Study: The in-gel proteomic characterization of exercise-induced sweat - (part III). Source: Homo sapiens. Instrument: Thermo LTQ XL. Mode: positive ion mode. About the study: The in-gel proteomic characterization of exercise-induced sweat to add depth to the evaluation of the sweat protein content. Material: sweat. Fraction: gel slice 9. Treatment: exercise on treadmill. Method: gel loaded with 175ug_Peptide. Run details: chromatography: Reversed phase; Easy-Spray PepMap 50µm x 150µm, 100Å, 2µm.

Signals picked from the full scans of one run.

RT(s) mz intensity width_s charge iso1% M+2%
2442 465.282 8.0e4 38 1 20 -
2442 779.953 7.3e4 38 2 96 -
2442 758.416 7.1e4 38 1 30 -
2442 823.446 6.7e4 38 1 49 -
2442 458.188 6.3e4 38 1 22 -
2442 1065.086 6.2e4 47 2 130 -
2442 676.378 5.1e4 38 1 32 -
2442 951.031 4.9e4 38 2 94 -
2442 836.495 4.5e4 56 2 70 -
2442 1314.775 4.3e4 38 1 63 22
2442 845.448 4.2e4 38 - - -
2442 437.287 4.1e4 38 1 16 -
2442 894.009 3.5e4 28 2 90 -
2442 1115.610 3.4e4 28 2 80 -
2442 605.304 3.0e4 38 2 71 -
2442 795.451 2.8e4 38 1 35 -
2442 590.326 2.7e4 38 - - -
2442 1427.859 2.7e4 47 1 96 29
2442 1191.591 2.6e4 38 1 44 45
2442 661.363 2.4e4 38 - - -
2442 1558.899 2.2e4 56 1 74 34
2442 714.433 2.2e4 47 2 71 -
2442 1113.259 2.1e4 28 3 228 -
2442 489.278 1.6e4 47 - - -
2442 835.447 1.5e4 28 - - -
2442 1000.030 1.5e4 28 2 101 -
2442 359.171 1.5e4 66 - - -
2442 1181.606 1.5e4 38 - - -
2442 644.279 1.4e4 28 - - -
2442 1437.712 1.4e4 75 - - -
2442 447.271 1.4e4 56 - - -
2442 1192.573 1.4e4 94 1 87 69
2442 352.198 1.3e4 38 - - -
2442 589.229 1.3e4 47 - - -
2442 831.191 1.3e4 28 2 116 -
2442 413.167 1.2e4 57 - - -
2442 657.891 1.1e4 57 - - -
2442 376.194 1.1e4 38 - - -
2442 554.780 1.1e4 28 - - -
2442 486.347 1.0e4 28 - - -
2442 627.426 9.5e3 28 - - -
2442 383.302 9.5e3 28 - - -
2442 473.214 9.3e3 38 - - -
2480 1037.542 7.1e4 29 1 56 20
2480 679.512 3.9e4 29 - - -
2480 378.203 3.3e4 29 - - -
2480 1324.692 3.1e4 29 1 70 -
2480 907.988 2.9e4 29 2 126 -
2480 888.468 2.2e4 29 - - -
2480 1437.775 1.6e4 29 - - -
2480 491.286 1.2e4 29 - - -
2480 701.494 1.0e4 29 - - -
2518 1109.539 3.3e4 66 1 46 16
2518 1210.583 2.7e4 37 1 68 -
2518 1114.592 1.8e4 47 - - -
2518 878.916 1.4e4 37 2 54 -
2518 996.499 1.2e4 47 - - -
2537 994.043 2.7e4 28 2 106 -
2537 1102.600 1.4e4 28 - - -
2603 1279.911 1.9e4 29 - - -
2637 1291.182 9.9e3 43 - - -
2637 401.240 9.3e3 78 - - -
2646 1121.528 5.2e4 28 1 55 23
2646 1470.776 2.2e4 28 1 56 -
2646 1234.612 2.0e4 28 1 84 -
2665 999.610 7.4e4 26 1 40 -
2681 1127.080 3.9e4 139 - - -
2681 1126.831 3.2e4 28 2 126 -
2681 961.503 2.0e4 57 1 57 -
2681 1128.920 1.3e4 47 - - -
2681 1171.934 1.0e4 82 3 145 -
2681 1126.581 1.0e4 38 - - -
2690 1127.582 2.0e4 212 - - -
2700 871.431 1.9e4 38 - - -
2700 1110.558 1.3e4 38 - - -
2700 1071.568 1.0e4 38 - - -
2709 1116.181 2.8e5 74 - - -
2709 1115.981 2.4e5 65 - - -
2709 1115.781 1.6e5 65 1 55 -
2709 1116.581 1.5e5 111 - - -
2709 1016.542 5.7e4 74 1 63 -
2709 1114.584 4.4e4 130 1 94 -
2709 1147.346 4.0e4 74 - - -
2709 383.265 2.4e4 47 - - -
2709 844.994 2.2e4 38 - - -
2709 1074.586 1.1e4 73 - - -
2709 1131.329 9.6e3 57 - - -
2737 1112.983 5.1e6 36 1 7 -
2737 1112.782 4.3e6 36 1 16 -
2737 1113.183 3.7e6 36 1 5 -
2737 1113.383 2.8e6 36 1 3 -
2737 1112.582 2.6e6 36 1 60 -
2737 1112.382 9.8e5 27 - - -
2737 1110.837 9.8e5 27 1 8 -
2737 1143.097 9.1e5 27 2 69 -
2737 1142.846 7.5e5 27 2 92 -
2737 1110.586 6.7e5 36 2 110 -
2737 927.486 4.9e5 27 2 57 -
2737 927.820 4.1e5 27 - - -
2737 932.480 3.9e5 36 1 33 8
2737 1109.980 3.8e5 27 - - -
2737 1110.381 3.7e5 27 - - -
2737 1138.841 3.4e5 27 2 70 -
2737 894.009 3.0e5 36 2 77 -
2737 927.319 3.0e5 27 3 189 -
2737 1035.560 2.7e5 27 - - -
2737 1116.381 2.6e5 74 1 11 -
2737 1110.180 2.6e5 64 - - -
2737 1068.070 2.6e5 36 - - -
2737 1110.336 2.5e5 45 - - -
2737 1010.047 2.4e5 36 - - -
2737 1314.775 2.3e5 36 1 67 -
2737 1096.332 2.2e5 36 2 107 -
2737 1110.898 2.0e5 36 - - -
2737 1107.378 1.9e5 36 - - -
2737 1067.821 1.9e5 55 1 35 -
2737 924.484 1.9e5 36 2 116 -
2737 1106.582 1.8e5 55 2 106 -
2737 590.325 1.7e5 36 1 22 -
2737 1171.118 1.6e5 36 2 99 -
2737 1390.475 1.5e5 45 2 154 -
2737 1138.341 1.4e5 36 - - -
2737 1107.177 1.4e5 36 - - -
2737 496.264 1.4e5 36 2 56 -
2737 439.722 1.4e5 27 2 49 -
2737 927.152 1.3e5 46 - - -
2737 1181.940 1.3e5 27 - - -
2737 1097.083 1.3e5 36 - - -
2737 661.363 1.3e5 36 1 23 -
2737 924.316 1.1e5 55 2 138 -
2737 458.188 1.1e5 45 - - -
2737 1106.977 1.1e5 27 1 39 -
2737 958.833 1.0e5 46 - - -
2737 1110.230 1.0e5 55 1 110 -
2737 1182.274 9.9e4 55 - - -
2737 1438.247 8.5e4 45 - - -
2737 526.334 8.0e4 36 - - -
2737 376.194 7.9e4 45 - - -
2737 858.687 7.9e4 74 - - -
2737 429.173 7.8e4 36 - - -
2737 1134.586 7.1e4 27 - - -
2737 1072.550 7.0e4 36 - - -
2737 1116.981 6.9e4 83 - - -
2737 1258.163 6.9e4 36 1 120 -
2737 1103.578 6.5e4 73 - - -
2737 762.342 6.5e4 36 - - -
2737 774.868 6.5e4 46 - - -
2737 1296.305 6.3e4 46 3 261 -
2737 1107.777 6.1e4 92 - - -
2737 848.402 5.9e4 46 - - -
2737 858.436 5.9e4 27 - - -
2737 359.170 5.8e4 55 - - -
2737 972.982 5.7e4 64 - - -
2737 438.173 5.6e4 36 - - -
2737 383.302 5.4e4 46 - - -
2737 1201.875 5.4e4 45 - - -
2737 1219.949 5.3e4 46 3 217 -
2737 1343.203 5.3e4 36 2 141 -
2737 412.146 5.3e4 73 - - -
2737 930.486 5.3e4 45 - - -
2737 1101.569 5.2e4 73 - - -
2737 1000.028 5.2e4 45 2 123 -
2737 1196.136 5.1e4 27 - - -
2737 923.149 4.9e4 55 - - -
2737 425.724 4.7e4 27 - - -
2737 644.279 4.5e4 54 - - -
2737 1252.008 4.5e4 45 - - -
2737 579.289 4.5e4 55 - - -
2737 673.403 4.5e4 45 - - -
2737 498.340 4.4e4 45 - - -
2737 1000.619 4.4e4 92 1 55 -
2737 1001.535 4.4e4 73 - - -
2737 1073.218 4.3e4 45 - - -
2737 1156.085 4.1e4 27 - - -
2737 1117.181 4.1e4 54 - - -
2737 372.151 3.9e4 64 - - -
2737 1117.578 3.8e4 64 - - -
2737 1053.543 3.7e4 45 - - -
2737 543.240 3.6e4 64 - - -
2737 786.487 3.6e4 73 - - -
2737 707.384 3.3e4 83 - - -
2737 1176.267 3.2e4 93 - - -
2737 1395.972 3.2e4 83 - - -
2737 1146.594 3.1e4 45 - - -
2737 1007.480 3.0e4 73 - - -
2737 860.426 2.9e4 111 - - -
2737 745.326 2.9e4 120 - - -
2737 576.241 2.6e4 111 - - -
2737 405.177 2.4e4 73 - - -
2737 1128.076 2.4e4 64 - - -
2737 402.162 2.4e4 92 - - -
2746 878.437 2.5e6 45 1 38 10
2746 779.368 1.7e6 55 1 31 7
2746 779.953 9.4e5 36 2 81 -
2746 991.521 8.3e5 45 1 48 12
2746 1008.544 7.9e5 36 2 100 -
2746 551.257 4.8e5 45 1 21 -
2746 1111.338 4.8e5 36 - - -
2746 1201.690 4.5e5 36 1 54 18
2746 1045.564 4.1e5 45 1 47 17
2746 1120.563 3.9e5 45 1 58 18
2746 836.495 3.7e5 36 2 84 -
2746 437.214 3.3e5 36 1 18 -
2746 664.341 3.3e5 36 1 28 -
2746 758.416 3.1e5 36 1 33 7
2746 1177.585 2.8e5 36 1 58 20
2746 714.433 2.6e5 36 2 52 -
2746 1035.810 2.6e5 55 - - -
2746 951.030 2.6e5 55 2 128 -
2746 1138.594 2.3e5 45 2 112 -
2746 1096.583 2.3e5 36 - - -
2746 1065.086 2.3e5 45 2 109 -
2746 1142.596 2.3e5 36 - - -
2746 1109.779 1.9e5 36 1 38 -
2746 850.442 1.9e5 36 1 29 -
2746 1171.368 1.9e5 55 2 71 -
2746 409.219 1.9e5 36 - - -
2746 1106.332 1.8e5 45 1 84 -
2746 666.284 1.7e5 45 1 41 -
2746 845.448 1.7e5 36 1 27 -
2746 560.785 1.6e5 73 2 50 -
2746 1143.911 1.4e5 36 3 208 -
2746 928.154 1.4e5 55 - - -
2746 657.890 1.4e5 36 2 78 -
2746 1427.858 1.3e5 36 1 83 -
2746 1003.544 1.3e5 55 - - -
2746 710.839 1.2e5 36 2 73 -
2746 925.150 1.1e5 36 3 106 -
2746 1291.629 1.1e5 45 1 64 -
2746 390.188 1.0e5 73 2 44 -
2746 636.346 9.7e4 73 - - -
2746 1109.378 9.2e4 64 - - -
2746 1109.177 9.1e4 45 - - -
2746 1559.902 8.7e4 36 - - -
2746 1420.671 8.5e4 55 1 80 31
2746 489.277 8.5e4 45 - - -
2746 523.262 8.4e4 36 - - -
2746 589.296 8.3e4 36 2 69 -
2746 1138.241 7.5e4 45 1 78 -
2746 430.157 7.2e4 64 - - -
2746 765.353 7.0e4 36 1 37 -
2746 1202.146 6.8e4 36 - - -
2746 1182.608 6.7e4 36 - - -
2746 1167.111 6.7e4 45 2 89 -
2746 480.220 6.5e4 45 - - -
2746 646.317 6.2e4 36 - - -
2746 639.419 5.7e4 45 - - -
2746 1137.678 5.6e4 36 1 81 -
2746 1010.548 5.6e4 55 - - -
2746 1138.569 5.3e4 83 - - -
2746 1138.907 5.2e4 36 3 112 -
2746 1251.675 4.9e4 45 - - -
2746 1289.369 4.7e4 36 - - -
2746 1092.826 4.6e4 54 - - -
2746 1134.338 4.5e4 26 2 109 -
2746 1106.776 4.4e4 64 - - -
2746 963.526 4.3e4 64 - - -
2746 877.526 4.3e4 36 - - -
2746 601.348 4.2e4 64 2 98 -
2746 740.466 4.2e4 45 - - -
2746 990.610 3.9e4 45 - - -
2746 506.236 3.8e4 36 - - -
2746 1063.816 3.8e4 45 - - -
2746 1167.864 3.7e4 45 - - -
2746 1565.845 3.6e4 55 1 82 -
2746 559.235 3.5e4 55 - - -
2746 752.503 3.4e4 64 - - -
2746 379.711 3.4e4 36 - - -
2746 853.550 3.3e4 36 - - -
2746 861.411 3.3e4 101 - - -
2746 1265.737 3.2e4 26 1 77 -
2746 558.215 3.2e4 45 - - -
2746 473.214 3.2e4 45 - - -
2746 1105.224 3.1e4 36 3 111 -
2746 930.652 3.1e4 83 - - -
2746 1297.976 3.1e4 64 - - -
2746 1115.336 2.9e4 64 - - -
2746 1103.830 2.9e4 73 - - -
2746 1135.835 2.8e4 64 - - -
2746 1128.678 2.7e4 73 - - -
2746 775.370 2.6e4 83 - - -
2746 609.263 2.4e4 101 - - -
2746 534.231 2.3e4 45 - - -
2746 1100.579 2.1e4 54 - - -
2746 1072.320 2.0e4 64 - - -
2746 1100.829 1.7e4 46 - - -
2755 1109.578 1.1e5 92 - - -
2755 1194.611 1.7e4 82 - - -
2755 414.198 1.5e4 121 - - -
2764 1118.381 7.2e4 28 1 27 13
2764 1118.581 6.3e4 55 - - -
2764 1118.981 3.8e4 140 - - -
2764 1118.180 3.8e4 46 - - -
2764 1111.899 2.0e4 73 - - -
2764 1072.070 1.5e4 103 - - -
2773 1394.974 1.9e4 65 - - -
2773 385.256 1.6e4 177 - - -
2773 1023.044 1.4e4 74 - - -
2783 413.251 3.1e4 82 - - -
2783 1010.549 2.2e4 95 - - -
2783 1172.370 1.9e4 171 - - -
2783 1130.583 1.8e4 37 - - -
2783 1439.246 1.4e4 56 - - -
2783 971.524 1.3e4 161 - - -
2783 1293.637 1.0e4 151 - - -
2792 1391.976 3.4e4 56 - - -
2792 1110.979 2.6e4 111 - - -
2792 1338.391 2.0e4 168 - - -
2792 1104.579 1.8e4 66 - - -
2792 1117.773 1.6e4 56 - - -
2792 413.167 1.3e4 84 - - -
2792 1090.166 1.1e4 47 - - -
2801 1224.892 2.7e4 47 - - -
2801 1396.720 2.1e4 57 - - -
2801 1396.970 1.1e4 113 - - -
2801 1123.364 1.1e4 74 - - -
2811 1119.581 1.8e4 85 - - -
2811 1225.392 1.5e4 142 - - -
2811 1224.643 1.5e4 103 - - -
2811 1135.588 1.3e4 57 1 82 -
2811 1181.607 1.2e4 162 - - -
2820 1119.181 2.9e4 114 - - -
2820 1119.781 1.3e4 123 - - -
2829 1201.119 3.0e4 38 2 140 -
2829 1064.559 2.9e4 75 - - -
2829 1396.219 1.1e4 76 - - -
2849 930.485 1.5e4 114 - - -
2849 1288.701 1.2e4 143 1 66 -
2849 1093.573 1.1e4 38 - - -
2858 1259.165 1.9e4 133 - - -
2858 1197.368 1.5e4 132 - - -
2858 1070.565 1.4e4 85 - - -
2858 1196.385 1.3e4 57 - - -
2858 1396.473 1.2e4 105 - - -
2858 1031.303 1.1e4 76 - - -
2858 994.530 9.8e3 66 - - -
2868 1201.374 4.1e4 143 - - -
2868 1208.631 3.8e4 47 - - -
2868 1243.145 2.0e4 66 2 154 -
2868 1168.113 1.3e4 76 - - -
2868 1111.179 1.3e4 142 - - -
2868 1015.530 1.2e4 57 - - -
2868 1158.106 1.1e4 66 - - -
2868 1401.967 1.1e4 113 - - -
2868 1179.866 9.8e3 172 - - -
2868 1275.178 9.2e3 85 - - -
2877 401.240 4.9e4 47 - - -
2877 1243.396 3.3e4 47 - - -
2877 1208.382 2.9e4 28 - - -
2877 1250.906 1.8e4 47 - - -
2877 1200.873 1.6e4 86 - - -
2877 1243.897 1.6e4 114 - - -
2877 1202.120 1.5e4 85 - - -
2877 1251.155 1.3e4 86 - - -
2877 1137.908 1.1e4 95 - - -
2877 969.581 1.0e4 114 - - -
2877 1134.336 9.9e3 76 - - -
2887 1119.584 1.9e4 66 - - -
2887 1138.567 1.6e4 114 - - -
2887 1146.595 1.2e4 95 - - -
2896 1392.229 1.0e4 85 - - -
2905 1397.469 1.3e4 38 - - -
2905 921.813 1.0e4 57 - - -
2925 1117.581 9.4e3 48 - - -
2944 1075.058 1.2e4 48 - - -
2954 1134.836 9.6e3 105 - - -
3030 410.299 1.4e4 29 - - -
3132 1112.583 1.1e4 22 - - -
3139 356.070 1.1e4 34 - - -
3163 351.176 1.0e4 29 - - -
3196 427.246 2.5e4 19 1 25 -
3196 351.232 1.2e4 17 - - -
3196 369.243 1.0e4 17 - - -
3280 1112.783 1.6e4 15 - - -
3292 1112.583 9.7e3 14 - - -
3300 393.298 1.1e4 79 - - -
3300 1116.182 1.1e4 29 - - -
3304 1113.183 1.3e4 34 - - -
3322 1112.782 1.2e4 16 - - -
3345 609.388 2.0e4 10 - - -
3367 1112.983 1.1e4 7 - - -
3373 455.225 1.5e4 14 - - -
3376 1116.381 9.6e3 11 - - -
3376 1113.384 9.4e3 44 - - -
3385 369.243 2.0e4 28 1 28 -
3385 422.290 1.7e4 36 1 24 -
3385 351.232 1.2e4 28 - - -
3390 427.246 3.0e4 36 1 28 -
3407 429.261 4.2e5 37 1 28 -
3407 353.248 4.2e5 25 1 25 -
3407 424.306 2.4e5 25 1 27 -
3407 371.258 1.7e5 25 1 21 -
3407 389.269 1.4e5 25 1 20 -
3407 487.220 3.8e4 34 - - -
3407 445.226 2.7e4 34 - - -
3407 514.239 2.3e4 34 - - -
3407 425.177 1.7e4 25 - - -
3407 497.175 1.1e4 25 - - -
3416 463.236 1.9e4 34 - - -
3425 407.279 3.7e4 24 - - -
